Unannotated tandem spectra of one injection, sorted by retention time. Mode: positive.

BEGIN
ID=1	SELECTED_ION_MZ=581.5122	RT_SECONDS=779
m/z 109.1132 intensiteit 3
m/z 119.0857 intensiteit 3
m/z 151.1161 intensiteit 3
m/z 179.0725 intensiteit 4
m/z 187.0777 intensiteit 3
m/z 211.1421 intensiteit 4
m/z 282.1781 intensiteit 3
m/z 296.2932 intensiteit 5
m/z 349.2566 intensiteit 3
m/z 488.3592 intensiteit 3
m/z 490.3718 intensiteit 3
m/z 564.4970 intensiteit 3
m/z 566.5408 intensiteit 4
m/z 578.4426 intensiteit 7
m/z 579.3455 intensiteit 3
m/z 579.4520 intensiteit 4
m/z 579.5815 intensiteit 8
m/z 581.5089 intensiteit 100
END

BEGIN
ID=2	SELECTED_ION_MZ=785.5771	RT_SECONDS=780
m/z 122.0965 intensiteit 6
m/z 146.1181 intensiteit 15
m/z 147.1356 intensiteit 4
m/z 251.0955 intensiteit 4
m/z 252.1419 intensiteit 4
m/z 370.0719 intensiteit 5
m/z 388.0822 intensiteit 5
m/z 474.3767 intensiteit 4
m/z 500.2127 intensiteit 4
m/z 501.3858 intensiteit 4
m/z 503.4166 intensiteit 5
m/z 517.3901 intensiteit 5
m/z 766.6457 intensiteit 4
m/z 781.6501 intensiteit 8
m/z 782.1476 intensiteit 4
m/z 782.6452 intensiteit 14
m/z 783.5652 intensiteit 6
m/z 785.5740 intensiteit 100
END

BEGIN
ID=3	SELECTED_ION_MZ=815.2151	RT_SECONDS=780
m/z 221.0827 intensiteit 21
m/z 225.0428 intensiteit 26
m/z 239.0946 intensiteit 22
m/z 266.9980 intensiteit 18
m/z 281.0518 intensiteit 29
m/z 285.0084 intensiteit 22
m/z 299.0605 intensiteit 45
m/z 300.0577 intensiteit 14
m/z 301.0567 intensiteit 14
m/z 355.0710 intensiteit 100
m/z 356.0710 intensiteit 28
m/z 357.0693 intensiteit 25
m/z 359.0295 intensiteit 14
m/z 400.9843 intensiteit 12
m/z 429.0893 intensiteit 21
m/z 503.1025 intensiteit 23
m/z 577.1284 intensiteit 15
m/z 813.6476 intensiteit 16
END

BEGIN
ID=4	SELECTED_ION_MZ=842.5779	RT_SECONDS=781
m/z 254.1528 intensiteit 5
m/z 300.1599 intensiteit 8
m/z 318.1705 intensiteit 6
m/z 319.1718 intensiteit 4
m/z 346.1649 intensiteit 20
m/z 347.1685 intensiteit 5
m/z 364.1729 intensiteit 4
m/z 503.2436 intensiteit 29
m/z 504.2457 intensiteit 10
m/z 521.2534 intensiteit 9
m/z 565.2445 intensiteit 35
m/z 566.2474 intensiteit 11
m/z 670.4220 intensiteit 5
m/z 722.5284 intensiteit 4
m/z 730.4533 intensiteit 4
m/z 782.5524 intensiteit 12
m/z 783.5581 intensiteit 9
m/z 842.5757 intensiteit 100
END

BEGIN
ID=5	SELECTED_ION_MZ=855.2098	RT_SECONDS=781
m/z 267.0019 intensiteit 5
m/z 285.0100 intensiteit 7
m/z 301.0606 intensiteit 7
m/z 355.0698 intensiteit 15
m/z 356.0717 intensiteit 14
m/z 357.0672 intensiteit 11
m/z 359.0272 intensiteit 6
m/z 360.0283 intensiteit 6
m/z 371.1002 intensiteit 13
m/z 372.1014 intensiteit 10
m/z 373.1009 intensiteit 13
m/z 374.0978 intensiteit 5
m/z 445.1209 intensiteit 7
m/z 446.1152 intensiteit 6
m/z 447.1197 intensiteit 7
m/z 448.1170 intensiteit 5
m/z 852.2523 intensiteit 5
m/z 855.2066 intensiteit 100
END

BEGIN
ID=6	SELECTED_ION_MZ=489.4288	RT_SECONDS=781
m/z 215.0850 intensiteit 6
m/z 381.2593 intensiteit 5
m/z 409.7373 intensiteit 6
m/z 487.3198 intensiteit 4
m/z 487.3917 intensiteit 12
m/z 489.4251 intensiteit 100
END

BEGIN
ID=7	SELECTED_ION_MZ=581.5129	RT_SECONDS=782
m/z 145.1026 intensiteit 3
m/z 157.0993 intensiteit 5
m/z 159.1175 intensiteit 4
m/z 175.1509 intensiteit 6
m/z 195.1183 intensiteit 3
m/z 197.1296 intensiteit 4
m/z 203.1459 intensiteit 3
m/z 204.1469 intensiteit 3
m/z 207.1165 intensiteit 4
m/z 225.0769 intensiteit 8
m/z 226.0793 intensiteit 3
m/z 235.1518 intensiteit 4
m/z 307.2137 intensiteit 3
m/z 324.2542 intensiteit 3
m/z 488.3687 intensiteit 5
m/z 566.5503 intensiteit 4
m/z 579.5839 intensiteit 5
m/z 581.5131 intensiteit 100
END

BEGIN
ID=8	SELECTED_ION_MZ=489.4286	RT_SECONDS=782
m/z 264.8510 intensiteit 6
m/z 381.2683 intensiteit 6
m/z 487.3249 intensiteit 7
m/z 487.3569 intensiteit 5
m/z 487.4262 intensiteit 5
m/z 487.5020 intensiteit 5
m/z 489.4294 intensiteit 100
END

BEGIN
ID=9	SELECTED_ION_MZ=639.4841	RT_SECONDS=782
m/z 133.0679 intensiteit 12
m/z 151.0735 intensiteit 15
m/z 161.0604 intensiteit 18
m/z 179.0727 intensiteit 33
m/z 189.0570 intensiteit 14
m/z 197.0830 intensiteit 11
m/z 207.0674 intensiteit 20
m/z 225.0771 intensiteit 100
m/z 226.0807 intensiteit 25
m/z 243.0877 intensiteit 28
m/z 244.0866 intensiteit 7
m/z 264.1231 intensiteit 7
m/z 265.1253 intensiteit 7
m/z 282.1377 intensiteit 9
m/z 337.2045 intensiteit 15
m/z 355.2136 intensiteit 33
m/z 356.2148 intensiteit 11
m/z 467.3370 intensiteit 10
END

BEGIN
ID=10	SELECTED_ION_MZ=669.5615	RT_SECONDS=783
m/z 148.0665 intensiteit 8
m/z 149.0464 intensiteit 6
m/z 269.1047 intensiteit 10
m/z 309.2665 intensiteit 7
m/z 353.2892 intensiteit 7
m/z 355.2854 intensiteit 10
m/z 399.2980 intensiteit 7
m/z 429.0875 intensiteit 11
m/z 430.0989 intensiteit 7
m/z 432.3723 intensiteit 19
m/z 460.3799 intensiteit 7
m/z 460.4120 intensiteit 20
m/z 461.4149 intensiteit 6
m/z 666.4749 intensiteit 8
m/z 666.5482 intensiteit 6
m/z 666.6310 intensiteit 6
m/z 667.5562 intensiteit 37
m/z 669.5637 intensiteit 100
END

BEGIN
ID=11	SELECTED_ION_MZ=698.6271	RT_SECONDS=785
m/z 162.1107 intensiteit 11
m/z 236.1504 intensiteit 10
m/z 352.2789 intensiteit 11
m/z 458.3862 intensiteit 36
m/z 459.3851 intensiteit 19
m/z 460.3952 intensiteit 30
m/z 461.3981 intensiteit 11
m/z 474.1974 intensiteit 27
m/z 474.3723 intensiteit 17
m/z 474.4160 intensiteit 25
m/z 475.1920 intensiteit 9
m/z 475.4135 intensiteit 22
m/z 488.4302 intensiteit 29
m/z 694.5601 intensiteit 15
m/z 695.5632 intensiteit 18
m/z 695.6214 intensiteit 25
m/z 696.6171 intensiteit 54
m/z 698.6237 intensiteit 100
END

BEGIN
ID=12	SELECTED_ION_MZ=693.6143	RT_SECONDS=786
m/z 130.0854 intensiteit 17
m/z 130.1565 intensiteit 16
m/z 228.2017 intensiteit 12
m/z 311.2899 intensiteit 16
m/z 352.2852 intensiteit 17
m/z 380.3140 intensiteit 10
m/z 440.3321 intensiteit 10
m/z 458.3828 intensiteit 26
m/z 459.3885 intensiteit 10
m/z 460.3676 intensiteit 10
m/z 460.4010 intensiteit 15
m/z 474.3814 intensiteit 9
m/z 474.4122 intensiteit 19
m/z 486.4169 intensiteit 9
m/z 488.4226 intensiteit 14
m/z 691.4597 intensiteit 25
m/z 691.5444 intensiteit 9
m/z 693.6148 intensiteit 100
END

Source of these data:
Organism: Cyanobacteria
Mass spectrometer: maXis
Preparation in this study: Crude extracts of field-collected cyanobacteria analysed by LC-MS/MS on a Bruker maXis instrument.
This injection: method: maXis LC-MS/MS; material: field-collected marine cyanobacteria crude extract
Title: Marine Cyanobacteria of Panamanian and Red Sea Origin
